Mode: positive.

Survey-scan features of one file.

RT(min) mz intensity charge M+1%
12.35 135.973 2.4e1 - -
12.35 100.958 3.4e1 - -
12.35 244.883 2.7e1 - -
12.35 144.985 2.6e1 - -
12.36 276.051 7.8e1 - -
12.36 336.261 7.1e1 - -
12.37 242.953 4.9e1 - -
12.38 205.082 5.0e1 - -
12.38 140.952 4.1e1 - -
12.39 261.218 3.9e1 - -
12.39 223.986 3.8e1 - -
12.39 504.168 2.8e1 - -
12.39 732.548 2.4e1 - -
12.40 219.992 4.3e1 - -
12.41 381.084 2.9e1 - -
12.41 113.965 2.5e1 - -
12.41 381.078 3.6e1 - -
12.42 448.248 4.1e1 - -
12.42 301.140 3.1e1 - -
12.43 336.256 5.8e1 - -
12.43 150.025 2.8e1 - -
12.45 429.238 7.0e1 - -
12.46 276.054 6.9e1 - -
12.46 505.167 5.3e1 - -
12.46 261.221 4.2e1 - -
12.46 141.985 4.0e1 - -
12.46 135.970 2.3e1 - -
12.46 176.955 2.3e1 - -
12.48 469.233 2.9e1 - -
12.48 284.905 2.7e1 - -
12.50 137.964 3.9e1 - -
12.51 139.988 7.8e1 - -
12.51 245.877 5.4e1 - -
12.51 142.988 5.4e1 - -
12.51 301.141 3.6e1 - -
12.53 102.129 3.4e1 - -
12.53 144.980 3.0e1 - -
12.53 285.163 2.9e1 - -
12.53 244.949 2.4e1 - -
12.54 278.047 3.3e1 - -
12.54 297.078 2.8e1 - -
12.55 522.358 2.7e1 - -
12.56 397.383 2.9e1 - -
12.57 261.218 3.7e1 - -
12.57 281.050 2.4e1 - -
12.57 242.954 4.8e1 - -
12.57 481.005 2.5e1 - -
12.59 178.992 2.5e1 - -
12.60 336.261 5.6e1 - -
12.60 504.165 3.5e1 - -
12.60 187.925 2.5e1 - -
12.60 221.986 2.4e1 - -
12.61 140.996 7.7e1 - -
12.61 205.086 5.4e1 - -
12.61 297.080 3.2e1 - -
12.62 276.051 8.0e1 - -
12.62 141.984 4.7e1 - -
12.62 133.931 3.0e1 - -
12.62 839.499 2.5e1 - -
12.63 279.157 8.1e1 1 21
12.63 219.988 5.1e1 - -
12.63 381.079 3.7e1 - -
12.63 504.178 3.4e1 - -
12.64 142.991 4.6e1 - -
12.64 100.956 2.6e1 - -
12.65 245.880 6.3e1 - -
12.65 205.083 5.0e1 - -
12.65 137.966 2.9e1 - -
12.65 244.887 2.5e1 - -
12.65 409.272 2.4e1 - -
12.68 140.950 3.2e1 - -
12.68 150.026 2.6e1 - -
12.68 285.172 3.8e1 - -
12.68 284.913 3.4e1 - -
12.68 301.140 3.0e1 - -
12.68 141.955 2.2e1 - -
12.70 223.987 3.4e1 - -
12.70 732.553 2.5e1 - -
12.74 285.167 2.9e1 - -
12.74 505.159 4.5e1 - -
12.74 639.282 2.4e1 - -
12.74 103.961 2.3e1 - -
12.75 505.169 4.8e1 - -
12.75 448.242 2.2e1 - -
12.76 108.907 2.7e1 - -
12.76 605.097 2.5e1 - -
12.77 284.908 3.6e1 - -
12.77 504.171 3.1e1 - -
12.78 187.925 2.3e1 - -
12.79 408.262 3.5e1 - -
12.79 448.248 2.7e1 - -
12.79 603.098 2.7e1 - -
12.79 133.974 3.9e1 - -
12.80 140.996 8.0e1 - -
12.81 177.054 7.7e1 - -
12.81 297.084 2.8e1 - -
12.83 141.988 3.7e1 - -
12.84 839.500 3.0e1 - -
12.84 469.232 2.4e1 - -
12.84 183.964 2.4e1 - -
12.85 409.271 3.2e1 - -
12.86 732.561 2.7e1 - -
12.87 223.987 4.0e1 - -
12.90 448.246 2.3e1 - -
12.90 242.956 3.9e1 - -
12.91 391.280 3.3e1 - -
12.92 111.520 6.1e1 - -
12.92 133.931 2.5e1 - -
12.94 142.987 3.7e1 - -
12.94 156.988 2.4e1 - -
12.95 100.959 3.7e1 - -
12.95 732.569 2.9e1 - -
12.95 429.235 2.5e1 - -
12.96 140.992 8.5e1 - -
12.96 590.426 2.7e1 - -
12.97 140.949 3.0e1 - -
12.99 245.879 5.7e1 - -
12.99 141.982 3.5e1 - -
12.99 546.398 2.6e1 - -
13.01 113.015 3.9e1 - -
13.01 354.270 2.3e1 - -
13.03 106.907 2.7e1 - -
13.04 391.283 3.0e1 - -
13.04 839.505 2.6e1 - -
13.05 137.963 2.6e1 - -
13.05 507.327 2.6e1 - -
13.06 244.885 2.9e1 - -
13.06 102.128 3.5e1 - -
13.06 297.081 2.3e1 - -
13.09 154.966 2.9e1 - -
13.11 108.907 2.6e1 - -
13.11 839.490 2.5e1 - -
13.12 634.437 2.6e1 - -
13.13 245.880 6.1e1 - -
13.14 113.015 2.9e1 - -
13.14 507.323 2.6e1 - -
13.17 261.219 5.3e1 - -
13.17 391.284 3.2e1 - -
13.17 137.962 2.4e1 - -
13.20 546.397 2.2e1 - -
13.21 335.152 4.3e1 - -
13.21 133.977 3.3e1 - -
13.22 335.256 4.6e1 - -
13.23 284.907 3.6e1 - -
13.26 245.878 5.3e1 - -
13.27 448.195 2.3e1 - -
13.28 297.083 2.8e1 - -
13.28 640.282 2.7e1 - -
13.28 655.275 5.0e1 - -
13.29 140.987 9.4e1 - -
13.29 144.979 2.9e1 - -
13.30 100.957 3.1e1 - -
13.31 657.289 4.6e1 - -
13.31 392.273 3.8e1 - -
13.32 640.290 3.7e1 - -
13.33 409.182 3.3e1 - -
13.33 106.907 2.6e1 - -
13.33 133.931 2.5e1 - -
13.34 186.979 5.4e1 - -
13.34 141.982 3.8e1 - -
13.34 284.910 3.3e1 - -
13.34 245.881 5.6e1 - -
13.35 100.962 4.0e1 - -
13.35 839.497 3.6e1 - -
13.35 673.282 3.2e1 - -
13.35 658.290 2.6e1 - -
13.36 616.414 3.5e1 - -
13.36 103.959 2.7e1 - -
13.37 617.429 2.8e1 - -
13.37 634.422 2.8e1 - -
13.38 391.281 3.7e1 - -
13.39 199.171 2.7e1 - -
13.40 639.281 8.3e1 - -
13.40 732.558 4.8e1 - -
13.40 616.401 3.3e1 - -
13.40 113.012 2.8e1 - -
13.40 392.265 2.8e1 - -
13.41 100.958 2.8e1 - -
13.42 142.989 3.4e1 - -
13.42 335.149 2.9e1 - -
13.42 114.958 2.6e1 - -
13.42 313.904 2.6e1 - -
13.42 448.185 2.3e1 - -
13.43 671.269 2.3e1 - -
13.45 245.879 5.3e1 - -
13.45 638.265 2.4e1 - -
13.45 617.415 3.5e1 - -
13.45 111.117 2.4e1 - -
13.46 673.289 3.2e1 - -
13.47 391.277 3.5e1 - -
13.48 655.277 5.4e1 1 66
13.49 657.284 7.0e1 - -
13.49 223.987 4.2e1 - -
13.50 383.248 2.3e1 - -
13.51 599.406 3.9e1 - -
13.51 114.956 2.7e1 - -
13.51 617.407 2.6e1 - -
13.52 245.881 5.7e1 - -
13.52 425.216 2.9e1 - -
13.53 103.960 2.3e1 - -
